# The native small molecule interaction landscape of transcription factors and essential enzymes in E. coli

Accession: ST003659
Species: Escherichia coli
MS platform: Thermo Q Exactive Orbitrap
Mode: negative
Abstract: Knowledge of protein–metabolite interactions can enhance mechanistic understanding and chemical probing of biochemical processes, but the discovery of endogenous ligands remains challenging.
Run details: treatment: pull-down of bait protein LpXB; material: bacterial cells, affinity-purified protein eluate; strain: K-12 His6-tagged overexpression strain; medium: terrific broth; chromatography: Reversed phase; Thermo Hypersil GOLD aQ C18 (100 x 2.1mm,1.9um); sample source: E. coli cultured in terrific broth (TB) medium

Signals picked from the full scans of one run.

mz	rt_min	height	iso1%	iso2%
299.186	7.47	4.0e4	-	-
284.974	7.47	3.9e4	-	-
341.124	7.47	3.9e4	-	-
353.160	7.47	3.5e4	-	-
385.223	7.47	3.4e4	-	-
201.131	7.47	3.2e4	-	-
401.218	7.47	3.2e4	-	-
172.060	7.49	3.7e4	-	-
640.399	7.51	1.4e5	-	-
223.133	7.51	8.1e4	-	-
441.262	7.51	4.6e4	-	-
305.124	7.51	3.6e4	-	-
136.006	7.53	1.5e5	-	-
399.990	7.53	1.2e5	-	-
468.243	7.53	9.9e4	-	-
337.184	7.53	8.3e4	-	-
311.974	7.53	5.1e4	-	-
768.491	7.55	1.7e5	54	-
731.477	7.55	1.3e5	73	-
409.166	7.55	1.1e5	-	-
708.455	7.55	8.0e4	-	-
365.176	7.55	7.4e4	-	-
181.035	7.55	4.3e4	-	-
111.007	7.55	3.8e4	-	-
673.357	7.57	6.8e4	-	-
733.453	7.57	6.3e4	-	-
230.986	7.57	3.9e4	-	-
133.065	7.59	1.2e5	-	-
459.202	7.59	1.2e5	-	-
137.891	7.59	1.1e5	-	-
219.102	7.59	7.0e4	-	-
297.279	7.59	6.6e4	-	-
303.199	7.59	5.4e4	-	-
299.026	7.61	1.2e5	-	-
509.288	7.61	1.0e5	-	-
164.060	7.61	5.8e4	-	-
110.023	7.61	3.0e4	-	-
359.262	7.65	1.4e5	-	-
247.173	7.65	5.0e4	-	-
170.045	7.65	4.6e4	-	-
399.238	7.65	3.9e4	-	-
431.170	7.67	7.9e4	-	-
470.261	7.67	7.0e4	-	-
439.125	7.67	6.6e4	-	-
311.222	7.67	4.0e4	-	-
439.379	7.69	1.3e5	-	-
182.081	7.69	4.2e4	-	-
145.013	7.69	3.1e4	-	-
247.118	7.71	3.5e4	-	-
332.173	7.74	5.3e4	-	-
132.922	7.74	5.0e4	-	-
509.420	7.74	4.8e4	-	-
173.117	7.74	3.4e4	-	-
252.059	7.76	6.4e4	-	-
207.087	7.80	6.1e4	-	-
125.899	7.82	1.7e5	-	-
364.270	7.82	9.6e4	-	-
230.945	7.82	5.3e4	-	-
227.055	7.82	5.0e4	-	-
123.007	7.82	4.2e4	-	-
498.256	7.82	3.9e4	-	-
353.215	7.83	1.5e5	-	-
375.024	7.83	6.1e4	-	-
417.212	7.83	5.5e4	-	-
202.071	7.83	5.3e4	-	-
475.178	7.83	5.3e4	-	-
162.055	7.83	4.6e4	-	-
231.050	7.83	4.4e4	-	-
177.091	7.83	4.3e4	-	-
387.165	7.83	4.2e4	-	-
301.038	7.83	3.9e4	-	-
445.259	7.83	3.8e4	-	-
146.024	7.85	1.7e5	-	-
335.171	7.85	8.7e4	-	-
551.176	7.85	4.8e4	-	-
110.974	7.85	4.1e4	-	-
363.202	7.85	4.1e4	-	-
172.060	7.85	3.8e4	-	-
117.018	7.87	1.5e5	-	-
345.246	7.87	8.6e4	-	-
219.087	7.87	6.0e4	-	-
405.213	7.87	5.0e4	-	-
167.037	7.87	4.9e4	-	-
293.124	7.87	4.7e4	-	-
183.138	7.87	4.0e4	-	-
201.039	7.87	3.8e4	-	-
194.045	7.87	3.6e4	-	-
246.106	7.87	3.6e4	-	-
295.118	7.87	3.2e4	-	-
314.077	7.89	1.7e5	-	-
297.047	7.89	1.6e5	-	-
315.075	7.89	1.2e5	-	-
309.280	7.89	8.3e4	-	-
130.086	7.89	4.3e4	-	-
309.170	7.89	4.0e4	-	-
171.084	7.89	3.9e4	-	-
285.171	7.89	3.6e4	-	-
163.039	7.94	3.7e4	-	-
111.019	7.96	4.2e4	-	-
196.061	7.96	3.8e4	-	-
